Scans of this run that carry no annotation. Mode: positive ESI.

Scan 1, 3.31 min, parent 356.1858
m/z|Intensität
72.079|0.048
177.051|0.026
223.066|0.019
225.091|0.046
226.100|0.091
227.108|0.032
240.078|0.038
241.083|0.041
242.092|0.027
249.092|0.019
251.109|0.025
253.085|0.023
254.096|0.020
255.100|0.044
256.105|0.027
257.115|0.119
258.119|0.039
264.077|0.032
265.085|0.063
270.087|0.022
279.103|0.061
280.109|0.280
281.079|0.040
281.123|0.027
282.086|0.023
283.096|0.054
284.105|0.088
285.113|0.169
286.116|0.036
296.107|0.165
297.107|0.031
311.130|0.228
312.134|0.022
356.186|1.000

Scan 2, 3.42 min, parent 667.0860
m/z|Intensität
540.016|0.041
558.014|0.030
622.028|1.000
623.034|0.184

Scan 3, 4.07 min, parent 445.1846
m/z|Intensität
140.065|0.054
271.061|1.000
272.061|0.130
287.052|0.108
445.182|0.496

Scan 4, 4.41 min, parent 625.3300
m/z|Intensität
393.971|0.026
455.988|0.024
475.996|0.025
477.988|0.046
540.007|0.113
541.007|0.022
558.017|0.042
622.029|1.000
623.031|0.262

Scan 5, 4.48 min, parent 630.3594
m/z|Intensität
74.062|0.045
86.096|0.095
177.054|0.073
201.124|0.053
217.134|0.054
293.164|0.046
299.170|0.042
314.137|0.054
320.184|0.090
429.207|0.043
450.758|0.073
494.267|0.063
494.306|0.056
550.810|0.062
573.822|0.082
574.325|0.062
630.360|1.000

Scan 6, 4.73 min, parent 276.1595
m/z|Intensität
123.044|1.000
124.048|0.077
131.001|0.051
138.089|0.737
139.093|0.125
149.059|0.055
153.115|0.055
154.126|0.113
163.073|0.054
221.034|0.050
276.159|0.476

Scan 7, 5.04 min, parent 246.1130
m/z|Intensität
88.076|0.033
89.041|0.041
106.085|0.039
117.034|0.203
118.036|0.058
131.002|0.050
135.047|0.039
145.027|0.435
146.030|0.084
147.042|0.131
163.039|0.156
175.039|1.000
176.041|0.102
228.231|0.103
246.113|0.217

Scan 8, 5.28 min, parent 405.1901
m/z|Intensität
131.003|0.072
135.043|1.000
136.049|0.077
148.051|0.053
149.022|0.046
149.060|0.079
151.077|0.429
152.081|0.076
165.056|0.082
166.062|0.082
171.080|0.043
176.083|0.088
177.087|0.050
181.050|0.041
181.086|0.852
182.089|0.118
187.079|0.043
195.103|0.055
201.088|0.052
203.104|0.042
207.104|0.090
216.111|0.045
233.115|0.054
247.128|0.041
251.125|0.042
338.150|0.046
354.145|0.053

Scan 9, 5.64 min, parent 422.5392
m/z|Intensität
112.991|0.193
131.001|1.000
149.010|0.754
344.130|0.251
345.143|0.317
360.171|0.495

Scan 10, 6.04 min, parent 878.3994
m/z|Intensität
308.126|1.000
309.129|0.191
310.131|0.021
326.136|0.079
447.686|0.054
448.187|0.032
456.691|0.116
457.192|0.070
457.694|0.023
590.254|0.060
590.755|0.053
591.257|0.022
593.263|0.037

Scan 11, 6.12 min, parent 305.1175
m/z|Intensität
84.081|0.324
112.074|0.231
115.056|0.298
135.045|0.472
155.049|0.469
158.049|0.214
161.058|0.300
171.041|0.225
183.044|1.000
185.014|0.214
185.059|0.298
201.014|0.247
201.055|0.896
213.054|0.536
219.033|0.209
221.011|0.295
229.019|0.231
235.029|0.298
247.034|0.263
252.027|0.273
284.085|0.212

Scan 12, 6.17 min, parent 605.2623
m/z|Intensität
227.075|0.025
286.150|0.025
308.126|0.850
309.129|0.159
310.142|0.081
320.126|1.000
321.130|0.191
322.135|0.025

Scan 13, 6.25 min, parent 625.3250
m/z|Intensität
324.157|0.120
325.160|0.029
393.972|0.026
475.992|0.022
477.989|0.042
540.005|0.121
558.017|0.043
622.029|1.000
623.032|0.274

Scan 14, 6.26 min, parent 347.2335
m/z|Intensität
72.081|0.048
98.062|0.067
131.047|0.039
135.043|1.000
136.047|0.068
149.011|0.053
149.061|0.028
154.123|0.128
180.138|0.122
181.141|0.037
183.082|0.031
187.075|0.083
189.087|0.036
201.055|0.034
201.090|0.043
213.092|0.058
231.102|0.048
302.175|0.625
303.177|0.108
304.183|0.027

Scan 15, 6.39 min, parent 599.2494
m/z|Intensität
283.107|0.040
284.128|0.066
285.115|0.039
297.122|0.054
304.123|0.073
319.125|0.047
342.164|0.037
375.162|0.047
376.171|0.043
391.152|0.071
404.161|0.178
405.169|0.040
437.195|0.041
448.185|0.141
449.155|0.050
449.188|0.059
464.181|1.000
465.185|0.554
466.191|0.136
554.242|0.042
556.237|0.034
571.256|0.122
572.258|0.037
581.239|0.046
599.249|0.295

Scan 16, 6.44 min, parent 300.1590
m/z|Intensität
88.075|0.195
106.088|0.133
112.992|0.135
131.051|0.368
135.041|0.244
141.069|0.878
169.066|1.000
197.061|0.323
199.077|0.226
227.072|0.244
284.295|0.357

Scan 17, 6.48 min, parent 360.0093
m/z|Intensität
86.097|0.025
103.055|0.090
112.076|0.082
131.049|0.690
132.051|0.069
135.044|0.086
138.092|0.121
153.115|0.048
161.060|0.521
162.065|0.051
187.075|0.058
192.139|0.027
201.092|0.061
202.092|0.021
229.087|0.027
314.175|1.000
315.179|0.199
316.182|0.035

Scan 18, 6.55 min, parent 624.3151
m/z|Intensität
112.076|0.118
164.107|0.021
169.064|0.058
197.060|0.037
199.075|0.056
227.070|0.512
228.074|0.082
312.160|1.000
313.163|0.191
314.166|0.027
540.005|0.044
622.029|0.469

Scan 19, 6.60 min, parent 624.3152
m/z|Intensität
112.076|0.136
161.060|0.022
164.107|0.023
169.064|0.061
197.059|0.036
199.075|0.070
227.070|0.574
228.073|0.082
312.159|1.000
313.162|0.204
314.165|0.032
540.005|0.051
622.029|0.572

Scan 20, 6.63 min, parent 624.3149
m/z|Intensität
112.076|0.291
161.059|0.023
164.107|0.055
169.065|0.080
197.060|0.049
199.076|0.082
227.070|0.590
228.073|0.094
312.159|1.000
313.162|0.208
314.165|0.030
477.988|0.035
540.006|0.093
558.016|0.031
622.029|0.980

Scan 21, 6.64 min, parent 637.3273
m/z|Intensität
98.061|0.032
112.076|0.192
131.050|0.032
161.060|0.070
164.107|0.036
165.115|0.187
169.065|0.048
188.091|0.029
197.059|0.029
199.076|0.053
227.070|0.423
228.073|0.054
312.159|0.737
313.162|0.147
326.175|1.000
327.179|0.211
328.180|0.025
337.273|0.048
361.272|0.020
556.303|0.021

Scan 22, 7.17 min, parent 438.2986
m/z|Intensität
266.286|1.000
267.287|0.183
284.293|0.207
285.300|0.095
364.263|0.061
420.290|0.090
438.295|0.105

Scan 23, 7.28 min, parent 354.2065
m/z|Intensität
98.059|0.142
117.071|0.061
126.094|0.048
129.067|0.041
131.048|0.167
135.043|1.000
136.046|0.140
137.083|0.052
149.013|0.048
157.064|0.043
161.061|0.049
173.059|0.068
187.075|0.043
206.150|0.040
215.105|0.058
232.168|0.046
241.119|0.049
255.135|0.114
354.208|0.385

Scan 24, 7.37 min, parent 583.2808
m/z|Intensität
98.058|0.029
110.022|0.040
135.045|0.059
152.071|0.458
153.073|0.063
154.084|0.028
161.058|0.030
166.086|0.561
167.090|0.030
184.070|0.036
201.053|0.060
227.067|0.051
237.160|1.000
238.161|0.137
272.126|0.101
286.145|0.066
287.154|0.047
298.140|0.066
312.162|0.063
324.121|0.030
344.219|0.069
345.107|0.047
357.115|0.028
364.154|0.030
371.123|0.034
399.143|0.029
427.116|0.040
470.197|0.030
498.194|0.035
499.198|0.033
512.209|0.054
558.019|0.062
583.280|0.130

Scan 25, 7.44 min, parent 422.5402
m/z|Intensität
112.988|0.263
131.002|1.000
149.014|0.729
297.487|0.301
308.490|0.307
376.510|0.388

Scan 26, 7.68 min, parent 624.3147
m/z|Intensität
227.070|0.034
312.160|0.027
477.990|0.033
540.006|0.101
558.017|0.032
622.029|1.000

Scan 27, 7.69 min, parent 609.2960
m/z|Intensität
98.061|0.099
112.074|0.075
131.050|0.056
135.044|0.139
152.071|0.651
153.074|0.043
154.087|0.075
161.062|0.090
166.087|0.515
169.068|0.055
178.087|0.048
192.104|0.047
199.073|0.073
227.071|0.425
237.160|1.000
238.165|0.110
298.146|0.321
312.160|0.137
313.166|0.057
364.163|0.043
425.135|0.050
524.201|0.073
538.231|0.050
539.231|0.047
609.298|0.120

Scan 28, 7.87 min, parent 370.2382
m/z|Intensität
98.098|0.084
112.074|0.081
131.048|0.084
135.044|1.000
136.051|0.104
149.063|0.045
173.060|0.102
248.201|0.084
285.146|0.068
370.238|0.652

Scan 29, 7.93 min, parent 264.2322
m/z|Intensität
81.034|0.104
86.097|0.050
95.085|0.059
112.077|0.082
124.114|0.061
131.001|0.041
138.090|0.127
152.108|0.043
166.122|0.085
179.143|0.090
236.239|0.087
264.231|1.000

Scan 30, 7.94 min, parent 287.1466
m/z|Intensität
115.054|0.219
131.054|0.042
135.044|0.659
138.091|0.045
143.050|0.221
145.069|0.053
151.100|0.078
159.046|0.039
171.043|0.204
173.041|0.068
173.062|0.116
201.054|1.000
202.030|0.039
202.063|0.078

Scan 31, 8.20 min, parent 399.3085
m/z|Intensität
175.015|0.138
231.079|0.051
399.309|1.000

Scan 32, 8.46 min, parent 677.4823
m/z|Intensität
184.073|0.231
677.480|1.000

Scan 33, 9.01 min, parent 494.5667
m/z|Intensität
184.076|0.051
478.327|0.055
494.565|1.000

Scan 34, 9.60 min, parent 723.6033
m/z|Intensität
121.102|0.011
135.115|0.015
159.121|0.016
184.073|0.046
266.286|0.017
279.270|0.017
361.273|0.166
362.275|0.044
364.266|0.029
583.515|0.011
584.518|0.016
723.602|1.000

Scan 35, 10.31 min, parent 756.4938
m/z|Intensität
184.073|1.000
185.075|0.028
571.482|0.027
756.493|0.267

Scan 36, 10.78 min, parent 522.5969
m/z|Intensität
184.071|0.074
190.905|0.196
520.574|0.054
522.598|1.000

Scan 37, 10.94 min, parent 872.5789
m/z|Intensität
184.076|0.033
190.902|0.069
200.123|0.027
203.055|0.053
203.128|0.030
359.202|0.023
475.289|0.049
533.332|0.023
591.370|0.029
707.456|0.027
870.098|0.028
870.603|0.022
872.575|1.000

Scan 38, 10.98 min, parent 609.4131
m/z|Intensität
609.065|0.059
609.412|1.000
609.745|0.817

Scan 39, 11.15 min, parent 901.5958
m/z|Intensität
203.053|0.034
261.169|0.027
305.985|0.040
306.969|0.028
342.201|0.027
417.246|0.035
475.287|0.054
533.326|0.055
592.375|0.027
649.416|0.032
707.457|0.043
765.479|0.041
879.614|0.027
899.607|0.035
901.596|1.000

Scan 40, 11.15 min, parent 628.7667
m/z|Intensität
158.963|0.077
190.902|0.098
628.758|1.000

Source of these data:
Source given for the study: food metagenome
MS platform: maXis
Method: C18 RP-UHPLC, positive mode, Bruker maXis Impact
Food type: Mouse
Setting: food
Material: unidentified red meat, same type as previous sample
Extract: ethanol
Study: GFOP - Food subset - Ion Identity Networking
